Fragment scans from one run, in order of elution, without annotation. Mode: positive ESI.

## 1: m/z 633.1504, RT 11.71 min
100.0906 (2)
166.0918 (2)
207.0302 (2)
223.0664 (6)
224.0662 (4)
225.0457 (3)
225.0716 (4)
228.1268 (2)
266.9956 (2)
267.9998 (3)
268.9772 (2)
299.0729 (3)
300.0475 (2)
302.0570 (2)
342.0167 (2)
355.0685 (2)
356.0717 (4)
357.0706 (5)
371.0983 (7)
372.1068 (4)
373.0979 (11)
374.0947 (2)
450.1177 (2)
630.2106 (2)
631.3315 (2)
631.3653 (2)
631.4311 (2)
633.1489 (100)

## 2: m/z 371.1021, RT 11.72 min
79.0541 (21)
80.9487 (18)
91.0575 (56)
123.0427 (26)
129.0555 (73)
147.0627 (30)
160.0325 (20)
209.0828 (26)
221.1296 (22)
222.9379 (21)
237.1103 (19)
243.0195 (21)
251.9845 (18)
267.0026 (35)
268.9926 (20)
283.0618 (18)
284.9436 (18)
285.0109 (100)
295.1494 (20)
299.0707 (19)
303.0115 (17)
311.1006 (20)
355.0707 (84)
356.0651 (65)
357.0652 (28)
360.8000 (28)
369.3476 (24)
371.0996 (23)

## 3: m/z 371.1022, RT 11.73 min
91.0578 (28)
97.0988 (17)
101.0622 (23)
111.0438 (31)
129.0558 (100)
131.0596 (15)
133.9339 (22)
147.0639 (30)
183.0669 (25)
207.0132 (16)
211.1237 (16)
241.1808 (23)
248.9901 (16)
250.9698 (23)
266.9955 (28)
268.9834 (31)
283.0388 (21)
283.0789 (16)
285.0128 (47)
287.0020 (17)
295.1620 (19)
299.0609 (38)
301.0085 (21)
355.0724 (96)
356.0665 (34)
357.0724 (23)
369.1779 (40)
369.2700 (22)

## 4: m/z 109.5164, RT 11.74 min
79.0001 (22)
80.9407 (11)
84.9495 (6)
88.0048 (65)
88.0273 (8)
88.1152 (8)
93.0034 (9)
97.0110 (100)
98.0034 (14)
98.9545 (9)
106.0165 (25)

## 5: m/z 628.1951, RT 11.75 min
173.0125 (10)
207.0370 (10)
211.0944 (11)
223.0630 (54)
224.0666 (11)
225.0436 (46)
237.1318 (8)
265.0195 (11)
267.0038 (23)
268.0036 (11)
281.0511 (26)
283.0268 (10)
285.0124 (12)
297.0837 (13)
299.0692 (33)
341.0402 (13)
355.0703 (48)
356.0732 (24)
359.0234 (15)
371.0999 (100)
372.0962 (42)
373.0898 (14)
391.3088 (11)
429.1057 (12)
445.1216 (27)
548.3027 (8)
625.3600 (9)
626.3359 (9)

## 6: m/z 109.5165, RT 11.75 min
79.0008 (21)
82.9418 (12)
87.0045 (9)
88.0054 (93)
89.0065 (8)
97.0111 (100)
97.9969 (7)
98.0145 (39)
98.9483 (15)
100.0143 (9)
104.0093 (8)
106.0163 (74)

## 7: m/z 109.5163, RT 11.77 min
80.9414 (19)
84.0027 (16)
87.0052 (13)
88.0065 (71)
92.9038 (8)
93.0024 (6)
96.0102 (21)
97.0101 (100)
98.0104 (15)
98.9502 (6)
106.0149 (55)
106.0488 (13)

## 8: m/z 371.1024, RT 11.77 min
80.9503 (17)
83.0895 (22)
111.0438 (30)
113.1302 (15)
123.0428 (36)
123.1161 (18)
129.0537 (100)
133.1043 (15)
147.0692 (27)
148.0728 (14)
168.9811 (16)
207.0673 (23)
211.9892 (14)
223.1031 (20)
240.9474 (16)
259.1911 (17)
281.0578 (19)
285.0164 (37)
313.1643 (20)
327.7515 (16)
355.0688 (17)
357.0682 (17)
369.1755 (23)
369.2298 (21)
369.2627 (25)
369.2950 (21)
369.3909 (20)
369.4314 (21)

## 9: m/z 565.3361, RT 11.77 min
105.0712 (6)
109.0641 (6)
121.0980 (6)
177.0857 (7)
177.1136 (6)
179.1058 (6)
191.1059 (6)
214.0785 (11)
216.0587 (7)
237.1490 (8)
241.8658 (6)
259.0561 (8)
282.2787 (14)
284.3036 (8)
298.3524 (6)
309.3253 (8)
310.3138 (13)
348.9948 (7)
353.2260 (6)
363.8282 (7)
433.3010 (8)
457.3969 (6)
506.2249 (6)
523.4124 (6)
524.9206 (9)
562.4206 (6)
563.3486 (7)
565.3339 (100)

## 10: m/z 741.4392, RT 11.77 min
123.0399 (15)
123.0831 (7)
123.1163 (7)
159.0672 (7)
194.9927 (11)
223.0946 (7)
238.0482 (8)
240.1005 (8)
254.0053 (12)
274.9515 (8)
364.1860 (9)
398.6785 (8)
400.1035 (7)
426.2592 (8)
451.2651 (7)
507.2686 (9)
523.2386 (7)
586.9678 (7)
601.5213 (8)
671.4670 (7)
686.4324 (12)
695.9972 (8)
725.3752 (7)
728.1322 (11)
738.0988 (10)
739.0909 (11)
739.4753 (9)
741.4460 (100)

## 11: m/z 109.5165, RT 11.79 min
79.0009 (38)
80.9389 (21)
81.0705 (15)
82.9429 (8)
83.9971 (12)
87.0041 (5)
87.8846 (4)
88.0053 (92)
96.0103 (8)
97.0115 (95)
98.0140 (40)
98.9528 (11)
100.9522 (11)
106.0157 (100)
107.0187 (12)

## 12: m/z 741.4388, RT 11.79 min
109.1047 (10)
111.0826 (8)
137.0552 (12)
146.1181 (11)
170.0924 (9)
183.0655 (8)
189.0198 (8)
214.0150 (11)
271.0086 (9)
281.8999 (10)
295.1565 (8)
299.0646 (10)
300.0672 (11)
375.1956 (9)
434.2143 (8)
467.0943 (11)
500.8612 (8)
601.5131 (13)
619.6241 (12)
620.9166 (9)
631.6865 (10)
666.3864 (8)
669.3575 (10)
675.0790 (9)
714.4034 (9)
721.3685 (8)
737.6332 (8)
741.4376 (100)

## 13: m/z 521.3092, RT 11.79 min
80.9494 (5)
113.0730 (5)
123.0421 (5)
125.0713 (6)
151.0786 (6)
157.0246 (5)
173.0109 (7)
191.0091 (5)
193.0846 (5)
193.1235 (5)
221.0777 (5)
223.0976 (5)
231.0127 (5)
250.9883 (5)
261.1546 (5)
291.0689 (6)
304.2371 (5)
323.1500 (7)
336.9699 (6)
359.2344 (6)
367.7198 (5)
377.1718 (5)
421.0685 (6)
465.2258 (6)
479.2204 (8)
519.2675 (7)
519.3575 (5)
521.3113 (100)

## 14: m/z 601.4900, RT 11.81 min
107.0865 (18)
107.9651 (20)
133.0857 (28)
149.9805 (17)
164.9980 (20)
168.0273 (23)
178.9660 (19)
194.9937 (55)
196.0022 (18)
196.9775 (19)
197.0353 (20)
197.0777 (19)
209.0750 (22)
233.0823 (18)
242.8416 (16)
247.1782 (20)
260.9868 (19)
264.1709 (17)
295.1256 (28)
308.7182 (17)
330.1226 (18)
415.2352 (17)
463.9616 (17)
489.6776 (17)
528.6522 (22)
599.3122 (47)
599.8334 (45)
601.4910 (100)

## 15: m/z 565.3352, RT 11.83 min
99.0479 (10)
135.0424 (7)
137.1022 (5)
140.9621 (5)
145.0256 (6)
165.1689 (5)
181.1034 (5)
182.0900 (5)
185.1315 (5)
199.1127 (5)
205.0892 (9)
217.1172 (5)
233.1591 (5)
237.1080 (6)
261.0355 (5)
267.1209 (7)
278.1089 (5)
281.2961 (9)
282.2805 (24)
310.3163 (8)
322.1842 (5)
323.1441 (5)
327.3334 (5)
379.3149 (5)
448.3271 (5)
531.3835 (5)
562.0350 (5)
565.3348 (100)

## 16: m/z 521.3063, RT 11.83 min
82.9455 (7)
99.0452 (7)
118.0826 (6)
125.0614 (11)
133.9296 (6)
136.0879 (8)
161.0974 (9)
177.1643 (8)
185.0734 (8)
187.0226 (9)
191.0306 (9)
191.0682 (7)
193.0881 (14)
199.0327 (8)
204.0209 (8)
247.0925 (7)
275.9782 (7)
278.1302 (7)
322.1715 (6)
331.0786 (8)
375.0484 (7)
440.2656 (7)
460.8683 (10)
464.9107 (7)
503.4844 (8)
507.4265 (7)
512.8621 (8)
521.3115 (100)

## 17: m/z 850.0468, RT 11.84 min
81.0732 (8)
98.0718 (7)
165.0463 (7)
173.0174 (8)
174.9946 (7)
177.9888 (12)
183.9934 (8)
184.0722 (23)
185.1176 (7)
217.9580 (12)
227.9266 (8)
231.0143 (8)
234.9620 (8)
337.0918 (8)
339.9368 (11)
363.1409 (7)
365.2955 (7)
371.0418 (7)
417.1464 (8)
438.7663 (8)
481.9938 (10)
500.9924 (8)
544.7388 (11)
675.9850 (16)
685.4329 (20)
808.0051 (100)
809.0021 (20)
850.0519 (40)

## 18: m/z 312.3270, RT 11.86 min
80.9492 (9)
83.0860 (11)
85.1032 (8)
86.9552 (9)
99.0462 (6)
115.9678 (6)
121.9929 (9)
123.0816 (6)
125.1357 (11)
128.1144 (12)
131.0912 (10)
165.1528 (10)
177.9529 (8)
183.1430 (9)
185.0766 (9)
186.1857 (8)
201.8574 (7)
218.8828 (9)
219.0505 (9)
229.0239 (7)
232.0039 (7)
268.0962 (8)
271.1700 (7)
289.6920 (10)
290.8450 (9)
310.2419 (9)
310.3139 (14)
312.3277 (100)

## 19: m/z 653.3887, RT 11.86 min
77.9685 (5)
89.0555 (5)
113.0616 (6)
130.9986 (6)
137.0602 (5)
140.9064 (5)
175.1462 (7)
201.9382 (8)
203.9977 (6)
207.7806 (10)
255.1608 (7)
265.8097 (5)
293.0376 (7)
294.9479 (7)
326.9681 (5)
331.1720 (7)
333.1634 (6)
345.1772 (6)
390.3323 (5)
409.2009 (5)
444.8710 (5)
461.3667 (7)
486.1481 (6)
497.0532 (7)
551.3313 (6)
618.3157 (6)
651.3883 (8)
653.3851 (100)

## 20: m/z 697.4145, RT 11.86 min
81.0729 (7)
115.0761 (12)
155.0322 (8)
164.9719 (8)
197.0210 (7)
215.1385 (7)
230.9790 (9)
265.1487 (9)
281.1066 (8)
283.0275 (7)
283.1151 (7)
286.7126 (8)
305.9669 (7)
315.1452 (8)
360.1696 (7)
405.0676 (12)
423.3269 (7)
448.2935 (8)
651.1334 (7)
670.4765 (7)
672.5602 (8)
676.6023 (8)
691.4141 (12)
693.5774 (7)
693.6883 (9)
694.6365 (10)
695.6153 (9)
697.4101 (100)

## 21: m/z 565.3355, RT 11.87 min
80.9475 (4)
95.0873 (4)
101.0736 (6)
123.0476 (4)
123.1222 (6)
132.9872 (4)
148.0056 (4)
151.0790 (5)
155.0339 (5)
184.1838 (4)
224.0591 (4)
253.0135 (4)
268.0864 (4)
268.2773 (4)
282.2765 (12)
310.3135 (16)
313.2231 (4)
394.2272 (4)
425.2526 (4)
438.2549 (4)
446.1229 (6)
449.1846 (4)
481.0724 (5)
536.6496 (4)
542.8083 (7)
561.6339 (5)
563.3890 (6)
565.3345 (100)

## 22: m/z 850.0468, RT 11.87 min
86.1000 (4)
161.1328 (4)
167.0834 (4)
173.9611 (4)
179.0648 (4)
184.0793 (7)
185.1114 (4)
206.1588 (4)
225.9299 (4)
228.9104 (7)
245.9404 (9)
250.9157 (4)
299.0432 (4)
299.9273 (6)
359.9456 (4)
360.3249 (5)
478.1836 (4)
543.9540 (5)
621.0132 (4)
675.9841 (11)
685.4390 (8)
785.1364 (4)
808.0000 (100)
809.0070 (36)
809.1950 (5)
809.8071 (4)
809.9930 (6)
815.7089 (5)

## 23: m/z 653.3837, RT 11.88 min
86.0972 (4)
120.0899 (4)
139.1136 (5)
179.1188 (5)
184.1025 (4)
195.0963 (5)
231.0980 (5)
253.1091 (4)
260.0682 (7)
269.7920 (6)
276.1531 (7)
311.1873 (5)
342.7829 (4)
375.1633 (5)
391.2000 (5)
393.2183 (5)
403.1979 (5)
499.2303 (5)
535.9522 (5)
575.5084 (5)
602.9084 (6)
612.4427 (5)
637.6015 (4)
643.3479 (5)
650.1400 (4)
650.4489 (4)
651.0075 (6)
653.3857 (100)

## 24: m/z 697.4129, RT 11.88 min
150.9989 (4)
159.0399 (8)
184.0651 (6)
191.1844 (5)
200.0987 (5)
209.9939 (5)
235.1349 (5)
239.0871 (6)
243.0820 (5)
278.2129 (5)
285.0431 (5)
331.1692 (6)
361.1604 (5)
397.1361 (6)
446.7751 (6)
457.8441 (6)
489.2682 (5)
539.2728 (6)
539.4344 (5)
615.1416 (5)
675.6049 (6)
678.6017 (6)
683.9802 (5)
693.5143 (5)
693.6155 (5)
693.9511 (5)
694.6157 (5)
697.4112 (100)

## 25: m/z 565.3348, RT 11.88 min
84.0889 (4)
137.0181 (4)
147.0069 (4)
166.9678 (4)
171.0644 (4)
179.1079 (5)
191.0691 (4)
193.1223 (5)
215.1476 (4)
227.0538 (5)
244.8291 (4)
282.2769 (17)
283.2892 (8)
291.0793 (4)
297.2881 (4)
299.3078 (4)
310.3081 (11)
319.1155 (3)
329.0954 (3)
331.2171 (4)
346.7806 (4)
389.1638 (4)
463.9909 (4)
499.1121 (4)
526.8776 (4)
533.4830 (4)
543.3059 (4)
565.3341 (100)

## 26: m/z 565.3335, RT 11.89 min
137.0944 (4)
146.0950 (5)
175.0332 (5)
184.0791 (4)
197.0799 (5)
202.8965 (4)
232.1778 (5)
234.0082 (4)
245.0550 (5)
265.1111 (5)
271.1552 (4)
278.8300 (5)
281.2921 (8)
282.2767 (6)
310.3102 (19)
311.3185 (11)
317.1806 (5)
328.1641 (4)
341.2855 (4)
349.0930 (4)
369.1470 (5)
431.1897 (5)
478.2307 (4)
503.3119 (8)
562.3749 (5)
562.7053 (5)
563.4355 (6)
565.3361 (100)

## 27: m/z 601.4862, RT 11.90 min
114.0698 (9)
133.0882 (14)
164.9835 (8)
179.0009 (30)
180.9838 (8)
182.0836 (12)
194.9766 (7)
194.9929 (8)
197.0099 (10)
213.0089 (13)
217.1190 (8)
235.0971 (9)
251.0776 (8)
255.0844 (8)
271.1177 (11)
298.1693 (12)
305.1994 (8)
354.1212 (9)
371.1431 (7)
394.2631 (10)
401.1306 (10)
427.0722 (9)
502.3992 (8)
565.8799 (10)
597.8756 (8)
599.3165 (14)
599.4448 (9)
601.4830 (100)

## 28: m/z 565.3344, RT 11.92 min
90.9789 (5)
121.0646 (6)
123.0874 (7)
137.0604 (5)
137.0941 (4)
139.0096 (5)
139.0743 (5)
184.0714 (5)
209.0607 (6)
229.1241 (5)
231.0951 (6)
260.1965 (6)
269.0042 (5)
281.2458 (6)
282.2802 (17)
299.3074 (12)
299.3488 (6)
301.9887 (5)
310.3151 (18)
327.3313 (9)
359.0435 (5)
390.7419 (5)
472.8365 (5)
502.0017 (5)
534.3538 (5)
551.8497 (5)
562.8409 (5)
565.3317 (100)

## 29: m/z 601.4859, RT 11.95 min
80.0553 (15)
80.9505 (14)
121.0641 (13)
133.0873 (14)
164.9830 (30)
179.0034 (22)
180.9965 (16)
181.0860 (23)
191.8741 (18)
197.0102 (24)
214.0064 (13)
226.9582 (15)
231.0053 (16)
239.0304 (14)
257.1095 (18)
258.0385 (14)
267.0945 (13)
281.1052 (15)
329.1576 (16)
341.1596 (18)
372.2294 (14)
450.7804 (18)
509.9994 (15)
519.1531 (13)
580.8241 (13)
598.5186 (14)
599.2972 (32)
601.4862 (100)

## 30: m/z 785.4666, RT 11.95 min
102.0110 (15)
122.0963 (17)
124.0899 (21)
125.0020 (13)
125.0854 (15)
184.0727 (63)
184.8815 (16)
188.0678 (15)
195.0611 (17)
221.0192 (16)
229.0807 (18)
307.1537 (15)
308.8292 (19)
333.1240 (14)
393.2991 (36)
398.9799 (13)
537.5209 (17)
575.8900 (15)
646.4943 (19)
647.5213 (31)
701.7197 (13)
729.3820 (12)
735.7040 (13)
781.5301 (16)
782.1727 (20)
782.2289 (14)
783.1788 (20)
785.4664 (100)

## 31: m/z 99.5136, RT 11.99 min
78.9995 (20)
82.9412 (6)
88.0054 (100)
88.0510 (8)
89.9553 (8)
97.0117 (100)
98.0085 (30)

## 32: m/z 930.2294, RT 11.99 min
113.0754 (15)
132.9879 (14)
157.0892 (15)
209.0109 (20)
225.0558 (16)
228.0274 (21)
238.1104 (15)
266.9999 (14)
285.0107 (27)
341.0149 (14)
343.0130 (18)
355.0741 (33)
357.0668 (19)
361.0287 (19)
371.1006 (18)
385.2241 (22)
404.9529 (18)
422.9401 (16)
431.1174 (19)
437.0072 (15)
470.1570 (16)
476.0163 (16)
504.1089 (15)
509.2242 (20)
519.3741 (16)
703.9747 (16)
737.6276 (16)
930.2191 (100)

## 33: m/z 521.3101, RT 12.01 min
100.0856 (7)
119.0833 (5)
123.0442 (10)
133.9355 (5)
142.9053 (4)
165.1281 (4)
181.0805 (5)
184.0727 (9)
193.0863 (4)
211.8461 (4)
213.0194 (6)
215.0284 (4)
232.0445 (6)
245.9156 (4)
263.1242 (4)
287.8165 (5)
361.1842 (4)
367.1534 (6)
378.9532 (5)
395.2368 (4)
442.0238 (7)
481.2810 (5)
490.4460 (4)
508.2608 (4)
518.3829 (5)
519.3043 (10)
519.4937 (6)
521.3080 (100)

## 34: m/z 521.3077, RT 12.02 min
80.9509 (6)
113.0618 (5)
121.1025 (5)
130.9690 (6)
159.9997 (5)
163.0737 (6)
183.0707 (6)
184.0734 (10)
193.0881 (8)
196.0756 (5)
197.0784 (10)
235.2009 (5)
236.1073 (6)
245.0367 (7)
250.8799 (5)
273.0234 (5)
275.1294 (5)
280.9695 (5)
299.1024 (6)
333.0848 (5)
355.1615 (7)
436.9430 (7)
449.7278 (7)
463.2662 (5)
479.2636 (5)
485.0047 (5)
503.1707 (5)
521.3074 (100)

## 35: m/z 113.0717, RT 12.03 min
79.0018 (7)
79.0548 (5)
79.9970 (13)
80.9931 (12)
83.0343 (11)
83.0632 (5)
85.9949 (7)
89.0038 (87)
89.9982 (11)
91.0042 (7)
94.0002 (8)
94.1196 (4)
94.9057 (8)
98.0084 (100)
99.0065 (29)
100.0094 (13)
100.1110 (8)
100.9535 (5)
101.0115 (20)
102.0084 (5)
107.0129 (52)
108.0119 (16)
110.0191 (10)
111.0193 (16)
113.0726 (41)

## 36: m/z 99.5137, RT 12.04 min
79.0002 (18)
79.9979 (14)
81.0599 (4)
83.9989 (6)
88.0060 (46)
89.0069 (22)
97.0105 (100)
98.0094 (44)

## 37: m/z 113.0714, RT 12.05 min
75.9495 (7)
80.9959 (6)
83.0639 (10)
89.0047 (57)
89.9523 (6)
90.0012 (9)
94.0011 (7)
97.0096 (7)
98.0079 (100)
99.0078 (14)
100.0100 (7)
101.0132 (9)
102.0109 (15)
107.0141 (80)
107.1299 (4)
108.0135 (8)
113.0702 (41)

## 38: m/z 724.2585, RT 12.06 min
137.0094 (4)
223.0711 (5)
227.0606 (4)
333.0335 (6)
370.0676 (4)
401.0747 (5)
479.0375 (4)
495.2612 (12)
551.3258 (8)
559.2748 (4)
629.1767 (4)
663.4432 (11)
664.4647 (6)
667.1974 (4)
668.1952 (4)
669.1901 (7)
683.2325 (100)
684.2416 (24)
685.2353 (39)
685.4347 (70)
685.5015 (4)
686.2240 (9)
686.4363 (28)
687.4456 (6)
710.0637 (4)
721.5099 (5)
722.5604 (4)
724.2513 (14)

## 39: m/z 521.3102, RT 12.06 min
89.0606 (4)
99.0840 (6)
109.1060 (4)
111.0808 (4)
115.9678 (6)
127.0795 (4)
131.0095 (4)
162.0475 (4)
163.0004 (5)
163.0742 (6)
185.1140 (8)
198.9794 (7)
299.0524 (4)
310.8384 (4)
326.1707 (4)
407.2764 (4)
409.1850 (4)
411.2389 (6)
476.7659 (4)
477.3975 (4)
479.4151 (4)
491.2863 (4)
500.8448 (4)
506.2940 (4)
506.4792 (4)
519.2557 (10)
519.4050 (4)
521.3073 (100)

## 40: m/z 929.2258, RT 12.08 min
86.1001 (22)
130.0678 (19)
145.0558 (17)
180.9924 (18)
209.0124 (30)
217.0467 (17)
225.0444 (50)
267.0007 (46)
270.9772 (18)
297.0799 (42)
343.0236 (19)
355.0726 (37)
356.0667 (43)
357.0737 (24)
360.0367 (19)
360.3193 (17)
371.1063 (37)
373.0880 (31)
433.9408 (17)
446.1174 (20)
520.1340 (21)
541.1103 (19)
559.5053 (24)
581.2930 (21)
752.3980 (18)
907.0615 (18)
923.0323 (18)
929.2261 (100)

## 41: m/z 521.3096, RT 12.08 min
104.1086 (5)
137.1327 (5)
150.9906 (5)
162.9654 (5)
171.0992 (5)
175.1158 (6)
183.9875 (5)
208.8708 (5)
223.0974 (11)
224.1017 (5)
225.0415 (5)
267.0945 (6)
270.3242 (4)
282.0452 (6)
288.1133 (5)
299.0611 (7)
333.2080 (5)
349.1557 (5)
349.2352 (5)
352.0067 (4)
370.0812 (4)
374.8611 (5)
385.2036 (5)
393.2940 (5)
475.2869 (4)
507.4215 (7)
519.2674 (5)
521.3085 (100)

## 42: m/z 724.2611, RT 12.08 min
83.0601 (5)
86.0971 (5)
89.0627 (5)
126.9700 (5)
173.1318 (5)
181.0897 (5)
184.0751 (11)
260.2281 (5)
439.2017 (14)
441.2148 (7)
495.2802 (5)
536.3683 (6)
551.3266 (11)
563.0622 (5)
607.4000 (6)
663.4595 (18)
669.1971 (8)
683.2382 (20)
684.2388 (12)
685.2285 (6)
685.4359 (100)
686.4304 (24)
687.4523 (8)
691.7018 (6)
721.4249 (7)
722.3918 (9)
722.5166 (9)
722.6688 (5)

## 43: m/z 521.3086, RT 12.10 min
80.9493 (11)
99.0814 (4)
113.0924 (5)
139.1133 (6)
153.0569 (8)
165.1628 (6)
169.0744 (5)
182.0215 (5)
182.1291 (5)
184.0755 (5)
207.0340 (5)
212.9931 (5)
223.0949 (6)
240.2731 (4)
259.1637 (4)
265.0112 (7)
298.3478 (5)
326.9623 (6)
349.8121 (5)
369.1837 (7)
387.1531 (4)
481.2219 (7)
482.2047 (5)
494.0250 (4)
507.4175 (6)
519.3042 (6)
519.3557 (7)
521.3090 (100)

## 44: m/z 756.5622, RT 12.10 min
87.0453 (15)
111.0887 (12)
119.0874 (15)
157.0880 (18)
184.0798 (16)
187.0233 (17)
192.0993 (17)
211.0935 (14)
214.9344 (13)
225.1164 (14)
233.0329 (13)
237.1475 (12)
251.1255 (14)
289.9214 (13)
331.0929 (18)
359.7591 (14)
393.2915 (14)
439.1854 (13)
615.4904 (13)
642.2904 (13)
654.9536 (16)
665.0303 (15)
666.4814 (15)
709.4965 (13)
745.5010 (24)
745.6055 (30)
753.2284 (13)
756.5687 (100)

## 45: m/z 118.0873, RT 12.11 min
75.9353 (5)
76.9348 (9)
80.9409 (8)
85.9460 (8)
94.9467 (3)
98.9511 (4)
98.9658 (4)
103.9625 (3)
118.0870 (100)

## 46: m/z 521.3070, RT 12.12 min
104.1070 (5)
107.0862 (7)
109.0995 (5)
111.0849 (5)
116.9469 (5)
123.0433 (6)
137.0695 (5)
139.0383 (5)
148.1076 (5)
157.9767 (5)
181.9005 (5)
190.8960 (6)
223.2109 (5)
243.0803 (5)
244.9060 (7)
251.0959 (6)
287.1096 (5)
299.0553 (10)
342.7804 (5)
347.1525 (5)
393.2975 (6)
409.1830 (5)
409.2220 (5)
481.3033 (5)
499.0135 (8)
519.2891 (5)
519.3319 (7)
521.3087 (100)

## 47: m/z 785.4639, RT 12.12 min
81.0705 (10)
85.0281 (9)
87.0450 (10)
101.0591 (9)
163.1107 (11)
184.0754 (25)
212.9987 (10)
225.0750 (11)
247.1623 (9)
307.1105 (9)
371.4047 (9)
433.2103 (12)
468.1722 (12)
477.2101 (9)
495.2736 (9)
541.4827 (8)
570.6816 (9)
643.5012 (8)
684.3939 (9)
691.3626 (12)
758.0311 (9)
781.4717 (9)
781.5139 (11)
782.1833 (16)
782.2297 (15)
783.1917 (9)
783.6004 (9)
785.4732 (100)

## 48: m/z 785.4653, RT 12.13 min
133.1002 (16)
139.0724 (11)
165.0546 (12)
184.0700 (29)
208.9282 (11)
213.0426 (14)
214.9850 (15)
253.1035 (18)
271.0103 (17)
319.1912 (13)
341.2088 (17)
363.1451 (12)
376.9982 (11)
484.2224 (12)
533.4742 (15)
539.2014 (14)
564.1349 (12)
619.0344 (14)
624.2737 (13)
777.2669 (12)
782.1995 (16)
782.5078 (13)
782.5699 (25)
782.7974 (14)
783.1772 (24)
783.4894 (16)
783.5477 (14)
785.4595 (100)

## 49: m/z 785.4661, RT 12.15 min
98.1069 (10)
121.1046 (10)
123.0427 (12)
124.0865 (10)
166.9891 (11)
179.0952 (12)
180.9883 (14)
184.0765 (44)
190.0400 (11)
194.0501 (10)
253.1598 (10)
257.1912 (11)
258.1826 (13)
271.1147 (19)
304.8901 (11)
357.0887 (12)
380.3174 (11)
459.2578 (17)
484.1987 (10)
503.2614 (13)
645.4883 (11)
703.6442 (14)
723.5093 (12)
748.5660 (11)
765.9630 (15)
781.5027 (10)
782.1856 (15)
785.4648 (100)

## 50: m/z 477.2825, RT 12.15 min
110.0601 (6)
114.0676 (8)
121.0130 (5)
137.0100 (7)
137.0979 (5)
142.0555 (7)
153.0881 (6)
204.8284 (6)
207.0685 (5)
240.2730 (6)
257.1016 (6)
265.1477 (6)
267.1222 (6)
274.9891 (8)
279.0880 (5)
312.0998 (6)
337.1300 (6)
351.1827 (5)
372.7731 (6)
377.9020 (6)
429.2539 (6)
430.2397 (7)
437.3250 (5)
456.2535 (5)
475.2343 (9)
475.3977 (16)
475.7673 (10)
477.2828 (100)

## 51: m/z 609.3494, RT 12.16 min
104.1083 (6)
113.0610 (2)
123.1187 (3)
125.0067 (3)
165.1027 (2)
169.0888 (2)
170.1226 (2)
183.0644 (4)
184.0764 (7)
187.0584 (2)
221.1187 (2)
223.0650 (2)
255.1284 (3)
263.1436 (2)
272.0789 (2)
351.2252 (2)
363.2231 (3)
372.1098 (4)
381.7910 (2)
413.7458 (2)
425.1360 (2)
441.1147 (2)
561.0860 (2)
582.2552 (2)
606.4032 (2)
606.6536 (2)
607.3235 (9)
609.3456 (100)

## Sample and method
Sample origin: Mus musculus
MS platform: maXis 4G
Preparation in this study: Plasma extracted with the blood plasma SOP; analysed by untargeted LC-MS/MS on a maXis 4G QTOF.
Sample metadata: group: germ-free mouse
Dataset: Nobel twin study blood plasma
